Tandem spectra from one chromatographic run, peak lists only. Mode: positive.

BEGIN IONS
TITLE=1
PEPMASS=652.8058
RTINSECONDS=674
87.0448 22
99.0809 15
108.0860 47
115.0763 20
117.0913 38
137.1070 21
157.1227 22
166.1284 17
175.1332 22
186.1226 9
195.1494 9
233.1754 27
337.1067 100
338.1099 17
389.2512 19
447.2942 16
503.3211 7
505.3359 19
563.3774 11
621.4233 13
622.4241 8
649.4431 10
END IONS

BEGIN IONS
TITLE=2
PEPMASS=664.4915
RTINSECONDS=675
117.0914 62
175.1339 55
186.1250 33
233.1755 28
313.1993 31
351.2264 29
371.2435 28
380.2486 61
389.2531 74
409.2696 72
409.7701 29
438.2906 71
438.7924 35
447.2944 100
467.3114 68
467.8147 35
496.3326 56
496.8346 31
505.3371 84
525.3550 40
563.3782 70
621.4219 80
END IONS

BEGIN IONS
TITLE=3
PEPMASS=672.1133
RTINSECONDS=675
174.0740 7
175.0691 5
203.0943 10
204.0902 5
209.0313 6
232.1130 7
249.0638 9
307.1068 7
365.1476 6
389.2538 6
447.2943 6
481.2336 6
505.3362 7
539.2716 5
563.3783 9
597.3179 6
621.4254 10
668.1331 19
668.4638 100
668.7972 65
669.1326 22
669.4605 7
END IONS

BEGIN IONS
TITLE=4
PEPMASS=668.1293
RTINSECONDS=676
117.0914 6
175.1331 4
186.1248 4
313.1990 3
351.2269 4
380.2477 6
389.2523 8
409.2695 8
409.7706 3
438.2907 10
438.7921 5
447.2949 11
467.3121 9
467.8128 4
496.3326 6
496.8361 3
505.3358 8
525.3539 5
554.3769 4
563.3792 8
621.4224 10
668.1297 100
END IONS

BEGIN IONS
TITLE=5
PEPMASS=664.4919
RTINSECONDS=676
117.0915 56
175.1330 45
186.1244 30
313.1992 29
351.2271 31
371.2419 26
380.2469 54
389.2523 75
409.2693 63
409.7710 30
438.2903 70
438.7937 37
447.2958 100
467.3106 69
467.8130 35
496.3325 54
496.8353 31
505.3371 85
525.3542 36
554.3757 25
563.3796 73
621.4211 78
END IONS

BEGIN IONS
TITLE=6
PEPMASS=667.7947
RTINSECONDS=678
117.0916 4
175.1333 3
313.2001 2
351.2260 2
380.2470 4
389.2531 6
409.2690 5
409.7700 2
438.2903 5
438.7924 3
447.2948 7
467.3121 5
467.8134 2
496.3324 4
496.8332 3
505.3366 6
525.3546 3
554.3747 2
563.3788 5
621.4222 6
622.4247 2
667.7947 100
END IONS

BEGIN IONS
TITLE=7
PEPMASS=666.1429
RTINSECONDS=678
117.0919 55
175.1333 44
186.1243 34
233.1749 28
313.2000 31
351.2261 31
371.2415 29
380.2475 53
389.2523 77
409.2684 63
409.7701 34
438.2900 68
438.7918 35
447.2950 100
467.3118 62
467.8129 32
496.3326 59
496.8349 32
505.3369 80
525.3535 41
563.3795 81
621.4210 89
END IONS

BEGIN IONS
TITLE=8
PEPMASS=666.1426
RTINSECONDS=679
117.0914 63
175.1333 44
186.1243 35
313.1993 35
331.2098 29
351.2266 28
380.2478 50
389.2518 79
409.2688 70
409.7693 29
438.2899 62
438.7928 35
447.2947 100
467.3120 67
467.8127 34
496.3336 49
496.8342 30
505.3366 85
525.3547 37
563.3797 74
621.4221 83
622.4265 28
END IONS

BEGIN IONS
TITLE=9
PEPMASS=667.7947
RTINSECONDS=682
117.0911 4
175.1332 3
313.1993 3
351.2268 2
371.2435 2
380.2478 4
389.2521 5
409.2687 5
409.7708 2
438.2888 5
438.7924 3
447.2943 7
467.3112 4
467.8129 2
496.3323 4
496.8332 2
505.3367 6
525.3542 3
563.3773 5
621.4221 6
622.4256 2
667.7948 100
END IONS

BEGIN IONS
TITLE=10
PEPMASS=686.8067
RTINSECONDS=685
115.0761 4
117.0905 7
157.1230 3
175.1326 4
380.2486 3
387.2391 4
389.2509 6
409.2686 4
409.7690 4
438.2913 7
445.2823 5
447.2918 7
467.3121 6
496.3318 6
505.3363 8
563.3811 4
621.4238 9
667.4570 6
667.7938 5
679.4694 7
680.4658 4
686.8072 100
END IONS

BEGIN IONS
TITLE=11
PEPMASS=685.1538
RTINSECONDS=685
115.0754 60
117.0917 71
175.1332 68
313.1985 45
380.2493 68
387.2388 48
389.2516 67
409.2694 76
409.7704 42
438.2881 91
445.2779 51
447.2957 100
467.3117 91
496.3301 64
503.3210 47
505.3368 87
525.3538 61
554.3708 43
561.3633 49
563.3770 67
621.4207 79
679.4626 90
END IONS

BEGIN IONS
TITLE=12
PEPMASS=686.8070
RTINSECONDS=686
115.0754 3
117.0916 6
175.1334 4
313.2003 4
380.2477 5
389.2521 5
409.2688 7
409.7713 3
438.2884 6
438.7924 3
445.2795 4
447.2934 7
467.3111 5
496.3322 5
505.3375 7
525.3516 3
554.3728 4
563.3810 7
621.4197 6
667.7947 3
679.4635 7
686.8061 100
END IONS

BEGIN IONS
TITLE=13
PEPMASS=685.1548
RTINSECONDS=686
115.0756 45
117.0910 65
157.1045 33
175.1328 58
186.1240 32
313.1988 35
380.2461 46
389.2515 71
409.2685 80
438.2870 53
438.7926 36
447.2961 100
467.3125 87
467.8108 33
496.3327 46
496.8331 40
503.3201 32
505.3362 60
525.3573 39
563.3796 77
621.4194 70
679.4640 76
END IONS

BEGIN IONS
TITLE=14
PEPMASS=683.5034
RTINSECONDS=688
117.0914 87
175.1340 48
186.1243 46
313.1994 35
351.2275 38
366.1395 37
380.2482 61
389.2517 71
409.2698 67
409.7728 32
438.2898 80
438.7900 44
447.2945 100
467.3112 64
467.8151 35
496.3334 60
505.3383 69
525.3533 43
563.3790 70
621.4207 69
679.4653 77
680.4667 34
END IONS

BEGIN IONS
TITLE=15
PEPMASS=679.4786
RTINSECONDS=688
115.0762 11
117.0917 20
157.1215 10
175.1336 18
233.1761 13
337.1053 43
365.1371 100
366.1402 24
380.2473 9
389.2542 17
409.2716 17
438.2867 15
447.2946 17
467.3089 13
496.3349 10
505.3386 20
563.3773 13
621.4241 10
676.7922 40
677.1295 50
677.4594 32
677.7946 15
END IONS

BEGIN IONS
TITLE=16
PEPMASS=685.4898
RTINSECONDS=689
117.0914 66
175.1332 54
186.1250 47
233.1759 36
313.1999 45
351.2265 41
380.2457 69
389.2526 87
409.2682 76
409.7705 43
438.2899 88
438.7934 50
447.2946 100
467.3127 78
467.8149 44
496.3339 60
505.3385 82
525.3537 52
563.3776 85
621.4213 85
679.4647 84
680.4680 40
END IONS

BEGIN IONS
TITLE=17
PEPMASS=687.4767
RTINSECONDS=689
117.0912 6
157.1046 4
175.1330 5
371.2421 4
380.2472 8
389.2528 9
409.2698 10
409.7711 4
438.2885 10
438.7915 5
447.2939 10
467.3114 10
467.8144 5
496.3325 8
496.8326 4
505.3384 8
525.3553 6
563.3806 7
621.4197 7
679.4622 10
680.4690 4
687.4771 100
END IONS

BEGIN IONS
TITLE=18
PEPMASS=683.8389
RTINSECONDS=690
117.0914 67
175.1332 54
233.1740 31
313.1981 30
380.2471 59
389.2517 71
409.2697 73
409.7711 33
438.2904 78
438.7914 45
447.2941 100
467.3118 67
467.8123 42
496.3323 64
496.8374 34
505.3365 79
525.3539 45
554.3750 34
563.3802 72
621.4210 71
679.4654 82
680.4678 31
END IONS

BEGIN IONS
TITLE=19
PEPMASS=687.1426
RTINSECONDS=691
117.0914 3
313.1998 2
351.2274 2
380.2474 4
389.2532 5
409.2685 4
409.7716 2
438.2911 6
438.7940 3
447.2951 7
467.3117 6
467.8133 2
496.3337 5
496.8369 2
505.3379 6
525.3553 3
554.3772 2
563.3800 4
621.4213 5
679.4630 5
680.4691 3
687.1431 100
END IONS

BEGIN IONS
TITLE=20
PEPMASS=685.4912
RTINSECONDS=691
117.0913 61
175.1335 47
186.1242 38
313.1996 30
380.2480 53
389.2522 71
409.2697 74
409.7715 29
438.2896 74
438.7918 42
447.2946 100
467.3114 70
467.8129 40
496.3331 64
496.8347 36
505.3371 74
525.3549 57
554.3758 39
563.3796 76
621.4214 80
679.4652 95
680.4693 32
END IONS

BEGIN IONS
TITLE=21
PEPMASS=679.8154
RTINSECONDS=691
115.0752 20
117.0916 40
175.1340 33
233.1754 20
313.2007 20
337.1048 51
365.1365 100
366.1403 20
380.2462 27
389.2527 40
409.2711 30
438.2897 39
447.2958 60
467.3125 37
496.3334 24
505.3368 41
525.3526 21
563.3798 35
621.4203 34
676.7902 24
677.1268 24
677.4633 26
END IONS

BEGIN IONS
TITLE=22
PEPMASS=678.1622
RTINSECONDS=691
117.0913 28
157.1231 13
175.1330 21
186.1262 14
313.2006 12
337.1063 51
365.1371 100
366.1411 20
380.2473 19
389.2522 18
409.2701 26
409.7730 12
438.2890 25
447.2939 35
467.3084 26
467.8132 12
496.3314 21
505.3374 23
525.3574 17
554.3812 12
563.3809 17
621.4213 16
END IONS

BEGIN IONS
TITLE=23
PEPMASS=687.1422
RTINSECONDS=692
117.0911 3
175.1333 2
186.1247 2
380.2472 4
389.2527 5
409.2682 6
409.7704 2
438.2907 6
438.7923 3
447.2935 6
467.3114 5
467.8123 3
496.3310 4
496.8327 2
505.3361 5
525.3547 3
554.3754 2
563.3802 5
621.4213 5
679.4639 6
680.4683 2
687.1425 100
END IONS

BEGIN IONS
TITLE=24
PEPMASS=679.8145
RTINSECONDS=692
117.0910 56
157.1038 20
175.1321 34
186.1245 23
233.1758 26
337.1048 41
351.2281 19
365.1373 100
366.1398 25
380.2475 35
389.2519 42
409.2684 43
438.2904 45
438.7921 19
447.2927 61
467.3107 34
496.3333 30
496.8353 20
505.3374 44
525.3522 23
563.3790 42
621.4218 37
END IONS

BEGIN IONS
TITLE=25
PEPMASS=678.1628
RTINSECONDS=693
117.0916 45
175.1332 32
233.1755 26
313.2010 20
337.1067 55
351.2267 16
365.1376 100
366.1414 21
380.2471 34
389.2530 28
409.2661 31
409.7717 18
438.2906 38
438.7922 21
447.2938 44
467.3153 38
496.3304 30
505.3366 37
525.3542 24
525.8531 16
563.3780 20
621.4214 19
END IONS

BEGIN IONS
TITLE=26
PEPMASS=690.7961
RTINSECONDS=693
686.8076 5
687.1424 77
687.4768 100
687.8110 67
688.1465 23
688.4811 8
688.8178 2
END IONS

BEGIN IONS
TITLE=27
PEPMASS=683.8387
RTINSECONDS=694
117.0912 65
175.1339 42
186.1249 34
331.2105 32
380.2483 57
389.2523 72
409.2691 78
409.7705 36
438.2902 86
438.7908 37
447.2954 100
467.3120 86
467.8135 37
496.3326 68
496.8339 36
505.3362 81
525.3546 55
525.8558 32
554.3752 32
563.3799 77
621.4219 81
679.4634 93
END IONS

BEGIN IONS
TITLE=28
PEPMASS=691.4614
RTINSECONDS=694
203.0936 3
209.0319 2
232.1150 4
247.0476 2
249.0622 4
305.0937 2
365.1479 3
389.2521 3
447.2933 4
481.2299 3
505.3392 3
563.3749 5
621.4264 5
655.3622 3
679.4619 5
687.1403 6
687.4767 22
687.8107 100
688.1459 78
688.4805 38
688.8098 7
691.4642 7
END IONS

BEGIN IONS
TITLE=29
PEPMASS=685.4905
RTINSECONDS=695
117.0918 64
175.1330 49
186.1247 34
313.1992 36
380.2471 53
389.2522 83
409.2692 76
409.7703 38
438.2900 90
438.7910 45
447.2947 97
467.3102 79
467.8131 45
496.3314 71
496.8339 36
505.3361 88
525.3517 47
554.3729 34
563.3786 76
621.4208 90
679.4636 100
680.4661 32
END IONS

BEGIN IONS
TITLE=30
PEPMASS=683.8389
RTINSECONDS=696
117.0914 59
175.1330 48
186.1250 37
313.1992 32
380.2465 53
380.7495 32
389.2530 72
409.2690 85
409.7694 34
438.2903 92
438.7923 42
447.2949 100
467.3115 85
467.8133 41
496.3329 56
496.8335 32
505.3358 79
525.3547 52
554.3737 31
563.3786 66
621.4224 79
679.4644 84
END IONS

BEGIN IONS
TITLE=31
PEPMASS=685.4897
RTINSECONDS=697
117.0912 60
175.1332 47
186.1249 36
313.1994 34
380.2476 56
389.2526 75
409.2690 90
409.7714 34
438.2893 86
438.7920 36
447.2941 100
467.3106 81
467.8127 45
496.3322 68
496.8339 36
505.3367 83
525.3526 50
554.3758 35
563.3794 79
621.4208 89
679.4624 96
680.4675 37
END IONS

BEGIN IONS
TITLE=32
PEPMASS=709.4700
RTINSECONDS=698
174.0710 3
175.0709 3
203.0908 2
232.1107 4
233.1138 2
290.1536 3
365.1367 100
366.1396 23
367.1444 3
686.8069 47
687.0251 2
687.1418 47
687.4779 42
687.8079 18
688.1458 7
705.8151 18
706.0788 2
706.1544 34
706.4890 25
706.8201 13
707.1608 5
707.5009 4
END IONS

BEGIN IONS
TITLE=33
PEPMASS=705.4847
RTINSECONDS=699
117.0901 6
174.0713 6
203.0929 5
232.1141 5
290.1559 5
365.1367 100
366.1402 23
389.2526 8
409.2688 9
438.2875 7
445.2751 6
447.2954 6
467.3128 6
467.8081 6
496.3323 7
621.4188 6
679.4574 8
686.8044 46
687.1397 45
687.4746 19
687.8100 9
705.4836 91
END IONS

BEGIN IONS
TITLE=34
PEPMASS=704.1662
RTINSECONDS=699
115.0759 7
117.0902 10
174.0734 7
313.1999 8
365.1374 100
366.1447 16
389.2518 7
409.7734 9
438.2914 12
445.2787 7
447.2897 9
496.3286 8
503.3187 8
505.3325 10
525.3498 7
563.3788 8
621.4187 10
679.4639 8
686.8057 22
687.1419 26
687.4743 14
687.8150 7
END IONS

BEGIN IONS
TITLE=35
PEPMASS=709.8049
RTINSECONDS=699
203.0929 3
232.1179 3
247.0517 3
290.1581 3
337.1066 3
365.1363 100
366.1403 26
367.1423 4
467.3115 2
563.3810 2
686.8078 50
687.0552 3
687.1408 64
687.4760 39
687.8084 16
688.1477 11
705.8237 5
706.1507 43
706.4878 43
706.8226 31
707.1520 12
707.4873 7
END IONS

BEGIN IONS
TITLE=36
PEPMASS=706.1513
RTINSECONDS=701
175.1316 6
203.0950 5
261.1348 5
365.1369 85
366.1414 14
380.2437 5
389.2493 6
409.2658 5
438.2925 9
445.2806 5
447.2959 8
467.3083 7
495.3222 5
505.3371 6
563.3854 5
621.4185 5
679.4694 5
686.8076 30
687.1400 33
687.4759 19
687.8073 7
706.1530 100
END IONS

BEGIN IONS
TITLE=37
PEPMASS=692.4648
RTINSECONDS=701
87.0460 42
99.0807 45
117.0916 47
174.0733 63
203.0934 33
209.0312 36
249.0635 38
261.1360 28
307.0917 29
365.1494 35
389.2494 41
438.2890 29
447.2941 62
481.2340 30
505.3394 69
563.3806 82
621.4191 100
679.4557 63
680.4644 40
688.8112 81
689.1481 39
692.4614 100
END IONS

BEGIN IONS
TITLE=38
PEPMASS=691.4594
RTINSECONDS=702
117.0912 3
174.0734 3
307.0996 2
447.2960 2
505.3386 2
563.3802 2
621.4175 3
679.4642 4
680.4672 2
687.1432 5
687.4770 18
687.8102 100
688.1456 63
688.4786 34
688.8167 7
END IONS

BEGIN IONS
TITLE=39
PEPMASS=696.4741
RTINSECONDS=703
87.0435 8
117.0913 9
157.1050 6
175.1351 5
233.1755 7
379.2397 6
380.2509 5
389.2516 5
409.2693 8
438.2936 10
447.2947 7
466.2969 5
467.3044 7
496.3331 8
505.3342 6
525.3506 5
563.3719 6
583.3938 5
621.4166 5
679.4637 8
681.1324 7
696.4737 100
END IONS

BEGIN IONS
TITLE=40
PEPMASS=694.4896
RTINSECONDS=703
87.0454 65
117.0916 86
157.1209 53
209.0356 43
307.1051 45
380.2465 44
389.2513 88
438.2910 71
447.2997 83
467.3111 67
475.2881 51
503.3185 44
505.3387 58
563.3766 73
621.4166 92
679.4620 64
680.4613 48
681.4732 46
691.7999 51
692.1317 100
692.4719 99
692.7975 58
END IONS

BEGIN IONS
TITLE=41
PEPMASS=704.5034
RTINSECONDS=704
115.0754 17
117.0923 17
175.1340 14
365.1364 100
366.1359 14
380.2466 14
389.2518 15
409.2694 20
437.2806 17
438.2901 20
447.2959 27
467.3101 17
496.3311 22
503.3218 13
505.3360 20
525.3493 15
554.3760 12
563.3798 18
621.4205 14
679.4641 20
686.8062 20
687.1420 15
END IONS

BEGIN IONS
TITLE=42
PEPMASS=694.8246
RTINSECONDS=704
117.0905 62
175.1332 84
186.1244 65
337.1019 54
389.2503 77
409.2669 50
438.2910 65
445.2762 46
447.2905 41
467.3047 65
475.2938 57
496.3403 49
496.8363 52
505.3354 50
525.3616 58
563.3766 100
621.4221 78
679.4545 76
681.1425 52
692.1280 53
692.4619 64
692.7915 55
END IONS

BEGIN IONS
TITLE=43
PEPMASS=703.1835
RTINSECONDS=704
99.0814 19
115.0751 22
117.0917 35
157.1228 20
175.1335 25
186.1242 19
365.1375 100
380.2452 18
389.2496 32
409.2701 32
438.2909 30
438.7895 21
447.2938 40
467.3133 31
496.3314 33
496.8410 17
505.3338 39
525.3515 26
563.3792 28
621.4233 30
677.4485 20
679.4600 34
END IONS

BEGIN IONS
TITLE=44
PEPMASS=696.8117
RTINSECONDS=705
115.0762 18
117.0910 16
157.1246 10
175.1316 8
186.1241 8
380.2506 11
387.2352 10
389.2522 10
409.2680 14
417.2506 13
438.2916 18
466.3085 7
467.3120 13
496.3295 14
505.3376 12
525.3497 10
525.8495 8
554.3752 8
563.3756 9
583.3976 9
621.4216 8
696.8064 100
END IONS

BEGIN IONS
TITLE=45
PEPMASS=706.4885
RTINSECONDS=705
117.0911 4
175.1334 4
186.1240 3
365.1369 22
366.1390 5
380.2453 4
389.2513 4
409.2692 7
438.2900 7
447.2953 6
467.3104 7
467.8073 3
496.3322 5
505.3355 5
525.3533 5
563.3796 3
621.4203 5
679.4614 6
686.8099 5
687.1390 5
687.4764 3
706.4891 100
END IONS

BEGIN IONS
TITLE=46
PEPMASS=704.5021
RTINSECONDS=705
115.0749 16
117.0916 30
175.1337 22
351.2257 18
365.1370 100
366.1416 17
380.2467 25
389.2512 30
409.2675 32
409.7686 18
438.2917 38
438.7892 15
447.2906 32
467.3111 36
467.8121 20
496.3308 33
496.8354 17
505.3376 30
525.3505 22
563.3776 30
621.4214 26
679.4620 28
END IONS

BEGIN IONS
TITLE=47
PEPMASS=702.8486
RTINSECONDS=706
115.0756 34
117.0909 47
175.1330 36
186.1244 26
233.1761 27
365.1358 100
380.2493 53
389.2525 49
409.2694 87
409.7704 33
438.2921 60
438.7920 29
447.2962 65
467.3104 83
467.8143 45
496.3303 46
496.8341 33
505.3368 54
525.3560 49
563.3795 44
621.4206 49
679.4615 54
END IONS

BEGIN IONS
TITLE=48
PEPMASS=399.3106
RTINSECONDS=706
115.9633 10
117.9581 5
133.9736 5
399.3094 100
END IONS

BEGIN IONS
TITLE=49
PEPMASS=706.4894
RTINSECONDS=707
115.0751 2
117.0913 3
351.2279 2
365.1374 12
366.1396 3
380.2487 3
389.2530 4
409.2682 5
438.2888 6
438.7930 3
447.2962 4
467.3101 6
467.8159 3
496.3339 4
496.8315 2
505.3350 4
525.3536 3
554.3738 2
563.3790 4
621.4214 4
679.4621 4
706.4893 100
END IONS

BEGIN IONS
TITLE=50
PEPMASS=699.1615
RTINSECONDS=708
117.0920 25
175.1327 15
186.1246 14
233.1749 17
380.2476 19
389.2523 27
409.2701 24
438.2889 30
438.7909 16
447.2920 25
467.3115 29
496.3329 26
505.3358 36
525.3532 18
554.3782 15
563.3801 21
621.4189 24
679.4619 23
696.1376 70
696.4738 100
696.8051 53
697.1415 37
END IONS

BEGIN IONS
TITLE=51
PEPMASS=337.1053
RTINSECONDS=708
335.1860 11
337.1037 100
END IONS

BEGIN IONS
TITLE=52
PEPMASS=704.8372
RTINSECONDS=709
117.0915 55
175.1331 41
186.1245 33
351.2270 38
365.1373 100
380.2468 51
389.2513 62
409.2670 76
438.2896 73
438.7888 33
447.2937 73
467.3091 68
467.8094 46
496.3331 62
496.8347 34
505.3351 67
525.3525 44
525.8544 29
554.3763 35
563.3789 61
621.4195 55
679.4633 69
END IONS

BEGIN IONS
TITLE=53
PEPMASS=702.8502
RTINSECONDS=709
117.0916 56
175.1328 51
313.1987 36
365.1382 46
380.2457 46
389.2520 59
409.2681 71
409.7693 35
438.2890 81
438.7885 48
447.2926 100
467.3096 73
467.8138 57
496.3328 71
496.8347 36
505.3344 68
525.3536 70
554.3739 38
563.3784 59
621.4203 65
679.4634 75
680.4680 35
END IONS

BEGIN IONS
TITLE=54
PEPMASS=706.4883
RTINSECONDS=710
117.0914 2
175.1332 2
365.1359 5
380.2471 3
389.2509 4
409.2680 4
409.7679 2
438.2895 5
438.7909 2
447.2941 5
467.3114 4
467.8127 3
496.3309 5
496.8331 2
505.3342 3
525.3513 3
525.8540 2
554.3731 2
563.3784 3
621.4197 4
679.4601 4
706.4882 100
END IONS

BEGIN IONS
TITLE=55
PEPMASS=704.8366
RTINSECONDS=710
117.0909 51
157.1033 39
175.1322 45
365.1355 87
380.2468 67
389.2516 74
409.2680 100
409.7706 41
438.2888 99
438.7907 45
447.2925 92
467.3093 75
467.8127 51
496.3321 76
496.8320 45
505.3355 66
525.3536 73
525.8557 36
554.3765 35
563.3782 63
621.4226 58
679.4628 83
END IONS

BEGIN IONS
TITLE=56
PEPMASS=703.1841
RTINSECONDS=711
117.0910 58
175.1326 47
186.1238 46
313.1995 35
365.1361 42
380.2465 61
389.2509 75
409.2675 86
409.7691 44
438.2893 100
438.7911 49
447.2939 95
467.3104 96
467.8112 49
496.3308 76
496.8330 45
505.3353 75
525.3540 55
525.8521 39
563.3784 72
621.4184 67
679.4637 84
END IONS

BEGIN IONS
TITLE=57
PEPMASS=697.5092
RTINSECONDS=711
117.0911 73
175.1329 40
186.1243 47
233.1737 43
313.1984 35
351.2280 41
380.2457 63
389.2504 59
409.2660 78
409.7691 43
438.2891 84
438.7887 39
447.2945 76
467.3083 100
496.3317 79
496.8349 41
505.3349 63
525.3514 57
554.3743 47
563.3747 45
621.4232 42
679.4673 45
END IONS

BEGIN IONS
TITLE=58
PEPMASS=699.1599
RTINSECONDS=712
117.0912 78
157.1232 35
175.1335 62
186.1238 37
233.1750 35
351.2263 37
380.2469 61
389.2514 78
409.2695 81
438.2891 92
447.2941 100
467.3100 94
467.8112 45
496.3340 80
496.8335 41
505.3358 84
525.3555 48
554.3770 34
563.3775 60
621.4185 61
679.4631 56
696.4710 33
END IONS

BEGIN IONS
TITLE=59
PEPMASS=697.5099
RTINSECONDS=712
117.0909 63
175.1333 56
186.1241 28
233.1744 31
351.2238 30
380.2469 53
389.2497 61
409.2688 100
409.7725 52
438.2891 99
438.7917 35
447.2912 76
467.3099 83
467.8161 39
496.3310 84
496.8365 30
505.3361 59
525.3505 55
554.3754 27
563.3782 35
621.4178 42
679.4646 32
END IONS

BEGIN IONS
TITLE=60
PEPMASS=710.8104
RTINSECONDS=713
365.1369 15
366.1385 5
706.4816 5
706.8223 20
707.1573 100
707.4924 52
707.8260 23
708.1621 6
708.4985 3
710.8148 6
END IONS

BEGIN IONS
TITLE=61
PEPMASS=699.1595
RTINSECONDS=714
117.0909 84
157.1208 34
175.1332 69
186.1241 39
233.1742 38
351.2251 37
371.2404 34
380.2483 68
389.2505 79
409.2676 87
438.2886 100
438.7927 38
447.2941 100
467.3097 82
467.8113 36
496.3308 70
505.3340 78
525.3530 54
554.3734 37
563.3801 66
621.4202 64
679.4633 62
END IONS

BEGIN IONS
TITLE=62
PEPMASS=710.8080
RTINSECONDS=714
365.1359 16
366.1378 5
706.4914 5
706.8226 21
707.1569 100
707.4904 63
707.8247 29
708.1599 8
708.4946 2
710.8123 6
END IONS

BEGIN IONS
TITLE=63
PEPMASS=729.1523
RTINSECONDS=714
706.0208 2
706.1533 98
706.4891 100
706.6176 3
706.8214 66
707.1572 34
707.4897 11
707.8337 6
717.1257 2
725.5004 12
725.7700 2
725.8305 3
726.1705 7
726.5054 3
END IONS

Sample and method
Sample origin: Homo sapiens
Instrument: maXis
Preparation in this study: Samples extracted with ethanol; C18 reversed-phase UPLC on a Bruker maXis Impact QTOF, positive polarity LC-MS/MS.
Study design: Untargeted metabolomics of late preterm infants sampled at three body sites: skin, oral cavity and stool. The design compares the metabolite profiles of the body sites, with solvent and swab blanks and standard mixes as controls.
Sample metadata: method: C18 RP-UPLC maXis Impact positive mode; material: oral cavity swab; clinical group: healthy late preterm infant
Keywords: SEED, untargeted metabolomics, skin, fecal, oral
